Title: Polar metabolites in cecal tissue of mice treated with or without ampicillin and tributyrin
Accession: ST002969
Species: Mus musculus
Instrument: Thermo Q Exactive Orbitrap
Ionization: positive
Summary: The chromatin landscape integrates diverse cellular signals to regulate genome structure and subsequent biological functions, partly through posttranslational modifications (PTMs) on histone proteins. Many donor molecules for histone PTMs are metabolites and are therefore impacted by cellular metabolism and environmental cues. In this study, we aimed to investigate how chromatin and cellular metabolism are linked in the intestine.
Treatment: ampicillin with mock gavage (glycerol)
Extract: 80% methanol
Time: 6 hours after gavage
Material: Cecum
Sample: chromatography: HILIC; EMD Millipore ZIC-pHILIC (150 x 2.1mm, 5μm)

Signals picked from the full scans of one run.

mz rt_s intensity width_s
115.069 688 1.1e5 13
118.122 688 1.1e5 12
475.132 688 3.7e5 17
102.102 690 3.2e5 12
122.081 690 2.7e5 8
59.068 690 1.8e5 10
178.107 690 1.5e5 8
57.033 692 2.0e5 8
103.039 694 5.3e5 17
130.097 694 3.7e5 10
224.113 694 2.5e5 21
55.054 694 2.4e5 10
162.045 696 6.6e5 8
102.091 696 5.7e5 23
203.053 696 4.1e5 19
85.028 697 3.9e5 17
162.045 699 4.8e5 8
161.130 699 3.9e5 11
249.046 699 2.0e5 12
76.076 699 1.7e5 19
89.071 703 1.8e5 10
151.061 703 1.7e5 8
153.033 703 1.7e5 17
117.074 703 1.5e5 19
161.092 705 2.2e5 12
154.050 705 1.8e5 13
217.118 705 1.6e5 10
76.039 705 1.1e5 56
141.066 705 1.1e5 12
144.982 707 6.7e5 31
167.013 707 4.2e5 23
262.128 707 4.2e5 15
333.169 707 3.7e5 13
105.110 707 3.5e5 12
139.098 707 1.9e5 81
239.114 707 1.5e5 13
84.081 707 1.5e5 31
125.986 707 1.1e5 13
196.097 707 1.1e5 10
299.124 707 1.1e5 10
60.056 707 1.1e5 15
62.060 707 9.9e4 29
203.015 707 7.8e4 13
189.087 709 8.1e5 15
146.980 709 3.5e5 33
144.102 709 3.5e5 15
192.062 709 1.9e5 15
305.134 709 1.9e5 13
171.096 709 1.7e5 21
140.082 709 1.5e5 29
172.060 709 1.4e5 13
204.087 709 1.3e5 29
143.081 709 1.2e5 29
253.122 709 1.1e5 27
288.203 709 1.1e5 13
241.155 709 1.1e5 25
367.150 709 9.4e4 23
211.105 709 8.5e4 8
191.102 709 7.7e4 8
110.071 709 7.5e4 68
124.100 709 7.5e4 37
137.065 709 7.1e4 19
267.109 711 4.6e5 12
120.065 711 3.4e5 23
162.076 711 3.3e5 17
156.065 711 3.0e5 19
276.196 711 2.6e5 31
148.060 711 2.3e5 15
312.111 711 1.9e5 27
144.065 711 1.7e5 23
188.128 711 1.4e5 69
160.097 711 1.3e5 27
288.122 711 1.3e5 10
126.055 711 1.2e5 29
152.036 711 1.1e5 15
276.048 711 7.6e4 13
302.121 711 7.4e4 12
227.043 711 7.2e4 8
110.008 711 7.2e4 10
243.095 711 7.2e4 23
254.102 711 7.1e4 17
155.045 711 6.9e4 10
450.256 711 1.2e5 25
205.004 713 5.4e5 17
130.050 713 3.2e5 29
74.060 713 2.1e5 81
252.048 713 1.8e5 33
112.050 713 1.7e5 75
139.050 713 1.5e5 10
99.055 713 1.5e5 73
208.060 713 1.4e5 15
115.069 713 1.3e5 68
106.050 713 1.3e5 23
260.074 713 1.1e5 17
220.081 713 8.1e4 13
252.109 713 8.0e4 13
256.165 713 7.3e4 23
168.096 713 7.0e4 25
192.123 715 2.0e5 19
84.044 715 1.1e5 66
345.224 715 7.0e4 21
189.030 717 3.4e5 21
191.055 717 1.1e5 12
114.091 719 4.0e5 33
198.076 719 2.4e5 23
191.164 719 1.4e5 73
190.118 719 1.1e5 15
270.112 719 1.0e5 13
397.165 719 6.9e4 12
459.198 719 1.1e5 17
129.066 721 6.2e5 19
206.102 721 5.9e5 19
203.103 721 7.7e4 23
546.176 721 7.3e4 17
131.118 722 5.4e5 13
239.139 722 5.3e5 29
172.116 722 1.6e5 73
359.203 722 1.5e5 15
244.129 722 1.2e5 25
212.139 722 1.2e5 25
246.181 722 8.1e4 13
122.084 722 7.6e4 13
343.234 722 7.1e4 17
463.133 723 4.1e5 37
825.422 723 8.7e4 19
148.097 724 5.2e5 23
119.083 724 2.4e5 15
194.118 724 2.1e5 70
251.124 724 2.0e5 15
201.087 724 1.8e5 13
227.064 724 1.6e5 15
227.114 724 1.6e5 19
156.102 724 1.5e5 29
139.119 724 1.2e5 58
147.065 724 1.2e5 13
375.235 724 1.2e5 13
243.038 724 1.2e5 15
246.094 724 1.1e5 17
187.071 724 1.0e5 19
161.128 724 1.0e5 17
244.191 724 1.0e5 68
69.033 724 1.0e5 17
425.176 724 9.4e4 19
82.065 724 9.4e4 17
260.197 724 8.7e4 15
422.250 724 8.6e4 13
146.165 724 7.8e4 42
373.151 724 7.7e4 10
282.118 724 7.1e4 13
200.113 724 7.0e4 12
447.159 725 4.2e5 27
548.268 725 2.2e5 15
570.250 725 1.2e5 13
586.224 725 8.0e4 13
579.216 725 7.3e4 15
131.081 726 7.1e5 15
221.042 726 5.9e5 15
218.113 726 2.9e5 15
174.085 726 2.7e5 13
128.070 726 2.3e5 31
60.044 726 1.7e5 77
151.053 726 1.3e5 13
165.076 726 1.2e5 13
304.100 726 8.2e4 15
281.107 726 8.0e4 10
119.049 726 7.8e4 13
196.072 726 7.7e4 12
105.067 726 7.5e4 13
157.097 726 7.3e4 60
147.044 726 7.0e4 12
102.128 728 4.6e5 60
297.144 728 3.2e5 13
117.102 728 2.9e5 21
64.016 728 2.9e5 38
191.105 728 2.6e5 12
255.107 728 2.6e5 19
123.044 728 1.9e5 13
202.107 728 1.8e5 17
230.113 728 1.7e5 13
145.100 728 1.7e5 13
395.133 728 1.4e5 13
265.131 728 1.4e5 13
158.081 728 1.3e5 29
172.119 728 1.1e5 10
411.107 728 1.1e5 13
195.123 728 9.3e4 66
186.076 728 9.1e4 17
358.170 728 8.6e4 12
228.098 728 8.5e4 17
223.108 728 7.5e4 27
432.245 728 7.2e4 10
280.090 728 7.1e4 8
565.156 729 4.7e5 17
587.138 729 2.3e5 15
603.112 729 1.2e5 15
164.128 730 8.0e5 8
258.108 730 8.0e5 13
244.094 730 7.8e5 19
274.187 730 3.8e5 13
272.134 730 3.1e5 17
324.137 730 2.9e5 17
390.109 730 2.6e5 19
161.092 730 2.4e5 31
406.083 730 1.7e5 19
129.054 730 1.6e5 17
278.613 730 1.3e5 17
266.076 730 1.2e5 12
254.113 730 1.2e5 12
170.081 730 1.1e5 33
193.097 730 1.0e5 10
188.139 730 8.4e4 10
319.151 730 8.4e4 13
141.102 730 8.3e4 12
412.117 730 7.5e4 13
247.165 730 7.5e4 17
296.064 730 7.4e4 10
255.134 730 7.3e4 21
556.219 731 1.6e5 19
488.178 731 1.3e5 17
735.248 731 1.1e5 13
572.176 731 9.1e4 19
138.068 732 5.1e5 10
112.087 732 4.5e5 13
79.021 732 4.4e5 102
213.123 732 3.8e5 10
132.113 732 3.1e5 10
303.166 732 2.5e5 12
102.102 732 1.2e5 10
266.160 732 1.1e5 13
116.107 732 8.8e4 52
228.182 732 8.0e4 12
228.144 732 7.9e4 8
93.055 732 7.7e4 17
106.065 732 7.4e4 17
231.134 732 7.0e4 27
282.050 732 7.0e4 13
202.228 734 4.6e5 13
96.044 736 8.0e4 68
634.307 736 7.2e4 10
120.102 738 5.6e5 54
168.065 738 5.1e5 15
58.065 738 4.6e5 19
284.197 738 3.8e5 15
122.063 738 1.7e5 14
257.153 738 1.5e5 15
251.061 738 1.3e5 29
261.144 738 1.3e5 25
339.264 738 8.6e4 12
139.087 738 7.7e4 50
544.223 738 9.3e4 12
258.097 740 6.2e5 19
431.202 740 4.1e5 12
176.128 740 3.6e5 14
197.103 740 1.8e5 21
272.113 740 1.1e5 15
192.123 740 8.3e4 21
140.053 742 5.5e5 25
353.197 742 1.1e5 10
215.139 742 8.4e4 39
278.123 744 6.4e5 29
184.071 744 2.1e5 15
102.055 744 1.9e5 52
95.060 744 1.4e5 68
301.151 744 1.3e5 14
239.150 744 1.0e5 17
174.112 744 9.8e4 66
137.046 744 9.2e4 66
235.092 744 8.8e4 14
106.050 744 7.4e4 21
294.145 744 7.4e4 14
217.082 744 7.4e4 14
288.108 744 6.9e4 23
601.272 744 1.2e5 17
132.065 746 5.0e5 17
157.061 746 3.4e5 14
178.099 746 2.1e5 15
246.108 746 1.7e5 17
150.058 746 1.7e5 41
362.144 746 1.5e5 19
389.193 746 1.3e5 19
204.098 746 1.3e5 17
218.129 746 1.1e5 15
148.076 746 8.8e4 19
456.208 746 1.6e5 21
289.139 748 2.8e5 15
72.976 748 2.7e5 8
256.129 748 8.8e4 23
246.181 748 8.0e4 16
388.190 749 7.2e5 19
154.050 749 4.9e5 12
213.063 749 4.4e5 16
112.076 749 2.3e5 16
214.082 749 1.4e5 15
351.203 749 1.1e5 14
277.199 749 7.9e4 19
560.246 750 2.1e5 17
175.071 751 5.3e5 16
172.072 751 4.1e5 12
260.124 751 3.0e5 17
197.089 751 3.0e5 17
158.045 751 2.6e5 14
163.133 751 2.3e5 71
208.118 751 1.3e5 27
176.092 751 1.2e5 58
129.102 751 1.1e5 19
344.181 751 8.6e4 14
656.082 752 8.5e4 21
189.123 753 7.0e5 16
276.196 753 2.9e5 19
140.082 753 1.3e5 41
228.086 753 1.2e5 17
384.150 753 7.9e4 21
312.111 753 7.7e4 31
247.129 753 7.4e4 25
290.123 753 7.1e4 23
194.102 755 4.2e5 14
361.208 755 2.6e5 16
202.107 755 2.3e5 14
150.112 755 1.4e5 71
174.076 755 1.3e5 14
224.078 755 9.5e4 12
210.076 755 8.5e4 25
242.102 755 8.0e4 19
281.113 755 8.0e4 14
155.107 755 7.9e4 35
106.075 755 7.5e4 29
656.583 756 7.9e4 25
253.122 757 7.1e4 29
656.333 758 1.1e5 23
616.829 758 8.7e4 19
252.144 759 2.7e5 14
236.149 759 2.7e5 37
149.082 759 2.6e5 75
81.045 759 2.4e5 14
365.105 759 1.8e5 19
422.106 759 1.8e5 23
244.093 759 1.6e5 12
177.087 759 1.6e5 12
381.079 759 1.6e5 18
219.097 759 1.3e5 14
298.097 759 1.2e5 31
172.097 759 7.9e4 23
569.170 760 8.4e4 25
239.139 761 6.0e5 35
88.112 761 4.9e5 102
155.010 761 4.7e5 14
406.132 761 2.2e5 23
218.114 761 2.1e5 16
111.055 761 1.9e5 70
345.188 761 1.7e5 16
233.107 761 1.6e5 16
300.129 761 1.3e5 18
100.039 761 1.3e5 33
172.037 761 1.2e5 14
274.092 761 1.2e5 19
315.158 761 9.9e4 21
78.956 761 8.0e4 39
92.070 761 7.0e4 23
576.194 762 7.1e4 16
195.077 763 1.0e5 16
441.156 763 1.4e5 16
263.074 765 4.3e5 18
321.058 765 1.9e5 19
279.048 765 1.8e5 19
220.118 765 1.5e5 16
260.160 765 1.3e5 16
538.175 765 5.9e5 14
554.149 765 2.8e5 14
677.806 765 1.0e5 16
570.325 765 7.0e4 16
147.076 767 5.7e5 25
206.102 767 4.4e5 14
305.084 767 3.2e5 18
180.087 767 2.8e5 25
162.076 767 2.3e5 25
203.139 767 1.8e5 14
203.053 767 1.0e5 16
337.160 767 9.0e4 12
274.187 767 8.9e4 14
192.050 767 7.3e4 23
503.165 767 9.6e4 10
487.190 767 7.6e4 10
229.118 769 7.2e5 21
194.084 769 6.0e5 73
74.071 769 4.3e5 19
172.133 769 3.7e5 41
135.101 769 2.5e5 41
144.048 769 2.0e5 79
304.139 769 2.0e5 10
114.055 769 1.9e5 27
159.076 769 1.5e5 12
296.134 769 1.5e5 10
138.600 769 1.4e5 12
401.214 769 1.2e5 18
89.079 769 1.1e5 37
198.076 769 9.9e4 14
228.196 769 9.7e4 37
135.084 769 8.9e4 12
231.145 769 8.8e4 10
158.154 769 7.4e4 37
